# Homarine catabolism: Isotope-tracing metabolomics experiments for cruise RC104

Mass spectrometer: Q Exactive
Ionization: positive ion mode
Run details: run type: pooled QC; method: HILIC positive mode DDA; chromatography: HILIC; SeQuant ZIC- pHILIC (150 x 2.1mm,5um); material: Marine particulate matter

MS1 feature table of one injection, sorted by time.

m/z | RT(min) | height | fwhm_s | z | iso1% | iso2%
600.019 | 10.77 | 1.9e4 | 22 | - | - | -
111.055 | 10.77 | 1.1e4 | 26 | - | - | -
74.531 | 10.77 | 9.1e3 | 16 | - | - | -
157.036 | 10.77 | 8.5e3 | 15 | - | - | -
236.986 | 10.79 | 2.7e4 | 56 | - | - | -
82.053 | 10.79 | 8.1e3 | 17 | - | - | -
242.222 | 10.82 | 1.8e4 | 37 | - | - | -
236.074 | 10.82 | 9.9e3 | 13 | - | - | -
155.981 | 10.84 | 2.4e4 | 50 | - | - | -
147.076 | 10.84 | 2.1e4 | 35 | - | - | -
234.989 | 10.84 | 1.9e4 | 65 | - | - | -
157.170 | 10.84 | 1.8e4 | 25 | - | - | -
310.053 | 10.84 | 1.3e4 | 18 | - | - | -
130.050 | 10.84 | 1.1e4 | 9 | - | - | -
204.123 | 10.85 | 2.9e4 | 44 | - | - | -
368.495 | 10.85 | 2.0e4 | 16 | - | - | -
761.026 | 10.85 | 9.8e3 | 19 | - | - | -
275.135 | 10.88 | 3.1e4 | 38 | - | - | -
189.123 | 10.88 | 1.8e4 | 29 | - | - | -
91.055 | 10.88 | 1.1e4 | 15 | - | - | -
260.055 | 10.88 | 1.0e4 | 19 | - | - | -
128.071 | 10.88 | 9.1e3 | 8 | - | - | -
172.152 | 10.88 | 8.5e3 | 16 | - | - | -
664.055 | 10.88 | 7.7e3 | 8 | - | - | -
168.954 | 10.90 | 4.2e4 | 83 | - | - | -
184.967 | 10.90 | 2.7e4 | 51 | - | - | -
167.086 | 10.90 | 2.0e4 | 25 | - | - | -
84.012 | 10.90 | 1.1e4 | 9 | - | - | -
167.093 | 10.92 | 3.2e4 | 42 | - | - | -
215.089 | 10.92 | 2.0e4 | 17 | - | - | -
182.048 | 10.92 | 9.9e3 | 13 | - | - | -
200.994 | 10.92 | 9.4e3 | 11 | - | - | -
185.980 | 10.94 | 4.8e4 | 72 | - | - | -
140.011 | 10.94 | 3.1e4 | 41 | - | - | -
129.102 | 10.94 | 2.1e4 | 76 | - | - | -
199.005 | 10.94 | 1.4e4 | 51 | - | - | -
260.987 | 10.94 | 1.4e4 | 45 | - | - | -
269.027 | 10.94 | 1.3e4 | 18 | - | - | -
173.021 | 10.97 | 2.1e4 | 39 | - | - | -
269.039 | 10.97 | 1.3e4 | 16 | - | - | -
716.560 | 10.97 | 8.7e3 | 9 | - | - | -
143.154 | 10.99 | 2.0e4 | 71 | - | - | -
122.084 | 10.99 | 1.6e4 | 38 | - | - | -
88.112 | 10.99 | 1.1e4 | 29 | - | - | -
345.002 | 10.99 | 1.1e4 | 13 | - | - | -
737.102 | 10.99 | 1.1e4 | 9 | - | - | -
84.058 | 11.01 | 2.5e4 | 6 | - | - | -
106.042 | 11.01 | 1.8e4 | 55 | - | - | -
220.961 | 11.01 | 1.7e4 | 45 | - | - | -
367.497 | 11.01 | 1.4e4 | 32 | - | - | -
135.101 | 11.01 | 1.3e4 | 38 | - | - | -
366.548 | 11.01 | 1.1e4 | 7 | - | - | -
185.128 | 11.01 | 1.0e4 | 9 | - | - | -
95.049 | 11.03 | 3.1e4 | 23 | - | - | -
186.971 | 11.03 | 2.1e4 | 48 | - | - | -
136.021 | 11.03 | 1.3e4 | 16 | - | - | -
177.095 | 11.03 | 1.2e4 | 18 | - | - | -
230.047 | 11.03 | 1.1e4 | 6 | - | - | -
188.968 | 11.03 | 1.1e4 | 42 | - | - | -
236.073 | 11.03 | 9.8e3 | 6 | - | - | -
160.073 | 11.03 | 9.4e3 | 8 | - | - | -
151.082 | 11.05 | 2.2e4 | 29 | - | - | -
174.010 | 11.05 | 1.9e4 | 61 | - | - | -
141.067 | 11.05 | 1.5e4 | 7 | - | - | -
215.088 | 11.05 | 1.3e4 | 15 | - | - | -
172.007 | 11.07 | 4.0e4 | 60 | - | - | -
199.014 | 11.07 | 3.7e4 | 43 | - | - | -
175.107 | 11.07 | 3.1e4 | 14 | - | - | -
104.074 | 11.07 | 3.1e4 | 23 | - | - | -
278.140 | 11.07 | 2.6e4 | 17 | - | - | -
288.940 | 11.07 | 1.5e4 | 37 | - | - | -
201.011 | 11.07 | 1.4e4 | 46 | - | - | -
263.932 | 11.07 | 1.3e4 | 33 | - | - | -
251.111 | 11.07 | 1.2e4 | 17 | - | - | -
74.531 | 11.07 | 1.0e4 | 9 | - | - | -
195.007 | 11.07 | 1.0e4 | 36 | - | - | -
161.987 | 11.07 | 9.5e3 | 10 | - | - | -
84.058 | 11.09 | 2.8e4 | 13 | - | - | -
160.097 | 11.09 | 1.7e4 | 13 | - | - | -
187.126 | 11.09 | 9.3e3 | 13 | - | - | -
253.141 | 11.11 | 4.8e4 | 16 | - | - | -
156.977 | 11.11 | 4.4e4 | 79 | - | - | -
200.043 | 11.11 | 3.9e4 | 48 | - | - | -
202.003 | 11.11 | 1.7e4 | 40 | - | - | -
212.020 | 11.11 | 1.7e4 | 30 | - | - | -
213.981 | 11.11 | 1.7e4 | 50 | - | - | -
253.183 | 11.11 | 1.2e4 | 10 | - | - | -
217.107 | 11.11 | 1.1e4 | 68 | - | - | -
198.097 | 11.11 | 1.1e4 | 16 | - | - | -
81.521 | 11.11 | 7.8e3 | 12 | - | - | -
250.128 | 11.14 | 2.6e4 | 17 | - | - | -
86.080 | 11.14 | 2.3e4 | 84 | - | - | -
151.131 | 11.14 | 2.1e4 | 66 | - | - | -
300.131 | 11.14 | 2.1e4 | 17 | - | - | -
117.955 | 11.14 | 2.0e4 | 47 | - | - | -
245.095 | 11.14 | 1.3e4 | 42 | - | - | -
356.117 | 11.14 | 1.3e4 | 19 | - | - | -
174.112 | 11.14 | 1.1e4 | 10 | - | - | -
197.964 | 11.14 | 8.8e3 | 10 | - | - | -
181.108 | 11.16 | 5.0e4 | 26 | - | - | -
